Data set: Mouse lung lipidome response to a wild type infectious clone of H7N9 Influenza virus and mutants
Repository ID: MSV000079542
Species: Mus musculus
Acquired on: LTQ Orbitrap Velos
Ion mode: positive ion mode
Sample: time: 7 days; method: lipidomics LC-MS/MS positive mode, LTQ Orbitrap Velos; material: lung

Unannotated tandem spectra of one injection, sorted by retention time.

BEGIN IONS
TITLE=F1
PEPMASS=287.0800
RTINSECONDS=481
95.0766 3
125.0073 2
136.9689 3
145.0944 3
156.1049 2
157.1382 2
163.1922 3
164.1070 2
177.0381 100
179.1872 1
185.1610 2
187.1165 5
193.0293 5
198.2393 1
201.9687 2
203.9574 2
204.9365 1
210.9508 3
223.1596 3
225.0624 3
226.0726 2
227.0597 19
229.0688 4
231.0948 4
232.0016 3
242.1067 17
243.1953 1
245.1130 10
246.0032 5
251.2818 6
252.1556 1
254.2575 1
259.1058 3
268.1940 2
269.2312 44
270.2368 23
END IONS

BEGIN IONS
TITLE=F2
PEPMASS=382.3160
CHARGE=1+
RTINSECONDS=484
87.1144 1
103.0277 100
103.8567 2
120.0641 1
123.1008 2
165.1506 1
175.0464 55
194.1535 1
222.2785 1
226.1959 1
269.2570 1
283.2372 2
284.2224 1
296.2063 1
299.2659 2
305.1868 2
309.3408 2
312.2815 1
319.1912 7
322.0523 2
322.8109 2
324.1504 4
329.3998 2
336.3988 3
337.2547 25
338.2094 2
339.0998 2
340.7238 1
347.2513 5
364.2431 26
365.2768 11
373.1817 1
373.8676 1
END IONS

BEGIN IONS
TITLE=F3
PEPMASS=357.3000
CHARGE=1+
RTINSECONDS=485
97.0663 2
104.0814 3
113.0763 13
115.0395 41
133.0224 27
155.1069 2
207.2234 2
213.1626 2
215.0622 2
227.1568 18
245.0940 100
247.2936 2
256.0896 2
257.0820 4
260.2034 2
265.2809 2
267.0737 3
268.8871 3
275.1699 2
283.0103 4
294.1494 3
296.1022 2
297.0258 20
298.1646 4
299.0272 7
311.1619 3
312.3052 14
313.2182 8
315.8852 14
324.6681 2
325.3430 2
327.8764 2
329.3292 2
339.2463 15
340.1420 6
341.0602 2
END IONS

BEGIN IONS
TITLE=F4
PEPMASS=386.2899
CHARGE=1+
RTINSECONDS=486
95.1034 3
123.1078 2
144.9156 6
169.0752 2
183.1529 8
189.1765 9
207.1358 4
209.1577 2
217.9090 2
225.1099 4
251.2806 4
255.2740 3
274.2219 5
293.6879 2
295.3095 3
297.3489 6
305.2556 5
309.2554 10
310.3540 3
323.3036 41
324.1638 4
327.2644 19
328.2152 6
329.2200 2
330.2777 2
331.0963 34
332.0197 2
332.9366 2
339.3357 3
341.2006 100
342.1340 3
344.8097 4
351.3131 3
368.2251 29
369.2212 19
372.1091 3
END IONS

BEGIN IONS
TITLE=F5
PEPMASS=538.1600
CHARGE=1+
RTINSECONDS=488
130.0539 3
147.0656 12
149.0447 100
150.0435 13
151.0415 29
165.9783 4
167.0549 18
168.0546 4
169.0518 6
178.2273 4
184.0726 13
221.0832 16
222.0835 5
223.0671 9
225.0452 11
239.0935 6
277.9756 3
281.0510 64
282.0510 28
283.0478 75
299.0613 70
300.0620 28
301.0586 88
326.9646 6
327.8406 3
328.9634 11
341.0203 5
343.0153 11
344.9764 14
345.9750 11
346.9732 35
360.0294 5
361.0257 15
389.1156 4
400.3976 4
417.0348 28
END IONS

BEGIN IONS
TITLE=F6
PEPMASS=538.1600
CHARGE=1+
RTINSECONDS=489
281.0382 7
282.0853 6
283.0473 13
404.2065 1
432.8996 1
493.1884 3
503.9810 2
505.1017 36
506.2256 1
519.5422 2
520.5234 12
521.1669 100
521.9872 2
END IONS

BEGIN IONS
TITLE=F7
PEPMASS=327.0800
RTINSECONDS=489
95.0861 1
98.9842 30
105.0331 1
174.9920 10
213.1635 1
233.0360 1
251.0007 1
267.2111 1
291.2121 1
309.2211 2
327.0779 100
END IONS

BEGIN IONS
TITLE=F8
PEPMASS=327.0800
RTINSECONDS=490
133.1290 1
174.9521 11
181.2069 1
183.1746 1
185.1548 2
187.1312 1
193.1630 1
197.0868 2
199.1443 2
207.0552 1
211.1654 1
213.1619 2
223.2371 3
227.1255 3
229.0942 1
231.2241 1
235.1043 2
237.0772 1
239.1587 2
250.9603 100
251.7538 4
253.2178 6
257.1564 2
267.1979 6
271.2162 3
277.2668 1
281.2822 3
282.2554 3
291.2792 7
295.2207 3
299.3050 2
309.1412 29
310.1597 4
END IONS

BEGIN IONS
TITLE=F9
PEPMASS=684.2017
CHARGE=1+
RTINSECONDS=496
95.0329 2
95.9920 2
129.0375 2
147.0631 3
149.0446 33
167.0542 5
184.8876 2
207.0310 3
221.0836 40
223.0619 5
225.0424 25
239.0943 16
266.9992 6
271.2715 2
281.0516 12
285.0091 20
299.0616 15
324.9824 3
341.0173 73
342.9964 3
344.9771 3
354.1532 2
355.0690 54
359.0279 100
370.1508 2
400.9812 12
415.0417 3
418.9951 7
429.0873 26
442.1749 2
444.2204 2
475.0013 4
503.5849 2
562.0568 2
618.7335 2
625.4137 2
END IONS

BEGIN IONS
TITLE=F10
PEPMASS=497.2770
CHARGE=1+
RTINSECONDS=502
111.0413 67
173.0783 6
194.8844 5
203.0647 5
302.8124 9
312.2631 5
321.0554 7
343.3424 4
348.0746 4
357.0690 5
361.2782 7
363.1113 6
367.1737 11
369.2764 4
370.1921 7
376.2209 6
403.2853 6
409.3084 4
415.0601 11
416.3917 7
419.3741 5
424.3295 10
433.3306 8
434.2461 14
437.0323 11
439.3495 25
440.4946 5
441.1075 20
449.7257 5
451.6801 21
461.9481 19
463.0846 5
465.3903 16
467.2522 7
479.1873 100
480.1754 21
END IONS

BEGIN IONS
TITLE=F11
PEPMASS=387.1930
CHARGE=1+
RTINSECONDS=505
101.0596 2
163.0754 1
175.0153 18
176.0185 9
231.0775 6
232.0812 7
275.0677 7
276.0713 9
331.1302 27
332.1337 100
END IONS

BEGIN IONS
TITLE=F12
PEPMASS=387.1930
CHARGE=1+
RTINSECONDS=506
163.0460 4
325.2709 3
331.1218 25
332.1535 100
333.2413 2
343.1566 10
370.3299 2
371.2687 2
END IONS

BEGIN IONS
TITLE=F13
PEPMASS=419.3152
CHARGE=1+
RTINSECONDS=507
85.0402 18
127.0841 70
148.9760 16
155.1228 2
170.1427 2
185.0616 2
186.1162 2
211.1095 5
228.1694 2
229.1304 2
245.0686 2
247.2937 3
267.2941 2
275.0767 100
291.3306 2
293.1558 50
297.9571 2
301.3044 11
314.1086 4
320.3426 2
321.0750 3
328.1779 3
345.0971 7
355.0426 2
356.2629 5
363.1860 5
370.3728 2
373.2229 6
374.3083 8
374.9856 3
376.8571 2
383.4330 4
384.2968 4
401.3602 22
402.1830 8
404.4378 4
END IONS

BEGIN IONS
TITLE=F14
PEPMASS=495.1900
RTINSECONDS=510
127.0153 5
175.0152 1
179.0464 7
181.0257 13
195.0414 7
209.0571 4
227.0464 2
255.1702 5
257.0571 2
283.1094 10
313.1195 31
339.1693 2
365.7484 1
369.1824 71
383.0657 4
439.1275 86
457.3632 1
495.1895 100
END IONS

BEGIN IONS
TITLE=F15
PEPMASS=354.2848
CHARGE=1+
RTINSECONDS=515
103.0459 100
175.0538 76
199.0950 1
266.9788 1
294.1393 1
309.2055 8
313.0412 1
319.2126 2
335.4155 1
336.3513 8
337.2204 39
END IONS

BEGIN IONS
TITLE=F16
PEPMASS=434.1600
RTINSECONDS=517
111.1432 3
121.1366 3
123.0663 2
169.0858 3
187.1758 3
211.0344 3
245.2059 3
246.1029 4
261.8754 3
279.1898 4
280.2042 4
307.3479 2
320.9138 16
322.1354 9
322.9972 20
324.0646 3
324.9967 6
335.3806 3
336.1730 3
343.0588 3
353.2524 2
355.3422 3
371.2715 8
375.3979 4
377.1729 11
378.2179 11
379.3500 4
380.4099 4
388.3340 17
389.2227 100
390.2495 6
391.1925 3
397.4733 2
398.4440 16
416.4120 29
417.4102 5
END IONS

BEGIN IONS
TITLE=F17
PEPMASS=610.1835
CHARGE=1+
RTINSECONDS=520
115.1231 3
147.0661 1
149.0449 16
167.0547 3
221.0840 28
225.0434 3
239.0947 12
266.9985 5
268.9784 1
281.0512 13
285.0096 28
299.0617 17
326.9656 1
339.0373 1
344.9760 3
355.0696 100
373.0822 1
400.9834 11
415.0369 9
418.9964 6
425.3247 4
489.0546 1
END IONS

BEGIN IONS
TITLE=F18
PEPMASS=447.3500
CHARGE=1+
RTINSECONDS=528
93.0439 2
108.0216 2
149.0229 9
158.8444 1
181.0466 2
212.8663 1
259.0112 3
307.2412 2
335.0449 11
361.0285 3
391.1064 100
416.7085 2
431.8653 2
END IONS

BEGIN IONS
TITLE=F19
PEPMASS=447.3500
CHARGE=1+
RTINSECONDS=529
83.0523 1
85.0905 12
122.9825 1
124.0881 1
139.0956 1
141.1387 35
149.0369 5
167.0382 1
201.1554 1
255.1001 1
273.2693 4
288.2953 6
289.0734 70
301.2231 1
307.1420 19
324.0531 1
325.0105 1
343.0551 1
344.1658 1
349.2953 1
359.1884 3
369.4167 1
370.3667 1
371.1892 2
383.1843 2
384.1577 4
387.0863 2
388.2032 2
391.0745 100
392.1151 5
402.2477 5
411.1544 3
429.2393 9
430.1664 7
431.0636 49
431.8977 3
END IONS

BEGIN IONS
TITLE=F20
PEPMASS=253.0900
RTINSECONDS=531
95.0255 2
97.1078 3
100.0804 3
121.1394 3
123.1281 6
124.0606 1
127.1708 2
132.9762 8
137.1171 6
139.1673 4
141.1086 3
147.1181 6
149.1820 2
151.1485 6
155.1312 2
165.1317 3
167.1541 1
168.9727 6
171.1226 3
177.0500 5
178.1334 2
179.1439 11
183.1797 7
193.0699 9
194.1202 2
195.0583 33
197.0941 9
207.2017 17
209.0529 3
210.9944 36
211.9089 3
217.1935 18
221.0747 3
223.0017 3
225.1733 8
235.1006 100
END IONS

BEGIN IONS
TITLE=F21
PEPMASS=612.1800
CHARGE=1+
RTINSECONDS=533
149.0447 25
151.0419 4
165.9454 2
167.0554 4
221.0841 28
222.0846 6
223.0800 12
225.0442 3
239.0950 11
240.0913 3
241.0898 7
266.9998 4
281.0512 13
282.0521 5
283.0488 14
285.0093 26
286.0108 10
287.0058 16
299.0612 15
300.0622 9
301.0588 12
345.9692 3
355.0696 50
356.0702 35
357.0675 100
399.8527 3
402.9824 15
415.0391 5
417.0357 9
419.9985 3
420.9965 4
424.9210 3
522.8174 3
594.3972 3
END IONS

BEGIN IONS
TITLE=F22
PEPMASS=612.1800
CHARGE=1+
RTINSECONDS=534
221.1251 5
222.1156 2
223.1353 4
281.0998 5
282.1342 3
283.1048 4
299.2421 1
306.2826 2
355.1008 67
356.0637 42
357.0792 100
357.8744 4
371.3194 4
372.1815 3
373.2024 6
415.2047 2
417.0845 2
427.5157 1
461.6768 1
471.4669 2
474.5001 7
475.3409 1
490.3362 2
491.2827 2
506.1953 2
531.5315 5
538.3843 2
539.4236 2
540.2162 2
549.4103 6
567.4303 8
576.8159 2
579.2327 13
593.3529 2
594.4203 7
595.3349 8
END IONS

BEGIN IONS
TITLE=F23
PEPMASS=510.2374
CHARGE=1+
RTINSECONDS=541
117.0094 7
136.1098 3
147.0217 5
149.0361 4
150.0817 5
165.9129 3
181.0254 6
184.0730 13
321.0270 8
331.1302 100
369.1830 10
377.0909 30
387.1924 42
409.1147 8
433.1535 73
447.1574 5
452.2951 4
465.1784 8
END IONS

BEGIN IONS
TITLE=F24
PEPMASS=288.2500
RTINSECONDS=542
106.0863 100
177.0672 3
178.0704 11
227.2002 34
270.2423 4
288.2527 53
END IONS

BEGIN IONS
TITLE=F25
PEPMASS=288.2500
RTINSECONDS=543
106.0654 100
178.0371 3
210.8099 1
225.0013 2
227.1214 33
228.0663 2
229.9325 1
242.9026 5
246.1230 1
251.7414 1
253.1485 1
260.3091 1
270.1286 13
271.1771 22
END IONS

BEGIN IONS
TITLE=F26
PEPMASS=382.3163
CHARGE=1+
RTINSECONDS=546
87.0638 2
95.1319 2
103.0495 100
111.0975 1
119.1081 1
169.1232 1
175.1145 51
220.1399 3
222.1857 1
253.0950 2
257.1182 1
265.0685 2
266.2301 2
275.1545 1
294.3296 1
306.8483 1
319.2265 4
323.3329 1
324.1661 2
333.9893 1
337.2022 29
338.2046 4
340.9091 1
346.2865 2
347.3771 1
364.2839 16
365.3767 10
367.8647 2
END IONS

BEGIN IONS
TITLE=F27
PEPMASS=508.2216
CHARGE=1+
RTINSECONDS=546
122.0802 6
137.0974 5
149.9148 5
155.0108 9
158.1093 5
190.1041 6
234.8546 4
278.8658 6
290.0579 5
302.8031 5
314.8892 5
321.1540 6
323.2756 5
351.0390 17
407.1010 100
463.1638 26
END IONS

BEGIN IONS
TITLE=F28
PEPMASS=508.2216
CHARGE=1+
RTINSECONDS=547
122.0343 8
149.0502 2
157.0924 4
195.1155 3
199.0412 2
222.1766 2
262.0003 2
297.1562 3
307.0896 3
328.1684 2
329.1913 2
390.3849 2
407.1563 3
409.2231 3
410.4297 3
416.7051 4
419.3190 2
421.1640 26
427.3349 5
435.2439 2
445.2457 14
450.1619 2
453.2633 2
463.1725 100
464.1730 3
465.7946 3
467.7200 2
472.2716 4
473.3045 2
481.5069 2
487.2136 2
489.5444 6
490.3104 28
491.3318 13
497.0372 3
500.2578 3
END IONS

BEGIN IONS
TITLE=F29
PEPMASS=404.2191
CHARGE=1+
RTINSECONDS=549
109.1396 5
127.0551 6
137.1430 7
139.0821 5
151.0952 6
156.9403 9
175.1172 6
202.2274 6
215.2164 5
227.1650 7
229.2202 9
241.1217 18
251.1815 7
267.2386 11
274.0958 11
291.1566 7
295.3159 5
297.1700 5
299.2228 16
301.2111 7
304.2458 7
307.2409 5
319.1849 6
321.7691 8
323.1994 23
327.1287 6
328.1577 5
339.9201 6
341.1547 100
341.9268 5
344.1514 7
345.8229 6
359.2536 83
360.1555 21
386.0447 51
387.2565 27
END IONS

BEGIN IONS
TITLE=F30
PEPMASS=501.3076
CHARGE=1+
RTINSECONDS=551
115.0944 100
147.1417 9
171.1523 6
256.1972 11
260.1792 13
269.0608 8
283.2355 8
297.1700 35
309.1918 11
330.0658 7
355.2479 12
371.1872 9
384.1866 18
388.2220 7
397.2988 7
401.0775 9
420.4037 10
423.8724 7
425.2658 10
428.0468 13
435.9193 16
438.2995 24
440.1329 7
441.3626 15
442.6583 14
443.3403 30
445.3073 10
447.6993 7
456.1902 48
457.0161 30
459.4153 8
464.7727 8
469.3799 6
479.1240 10
483.2939 66
484.3744 83
END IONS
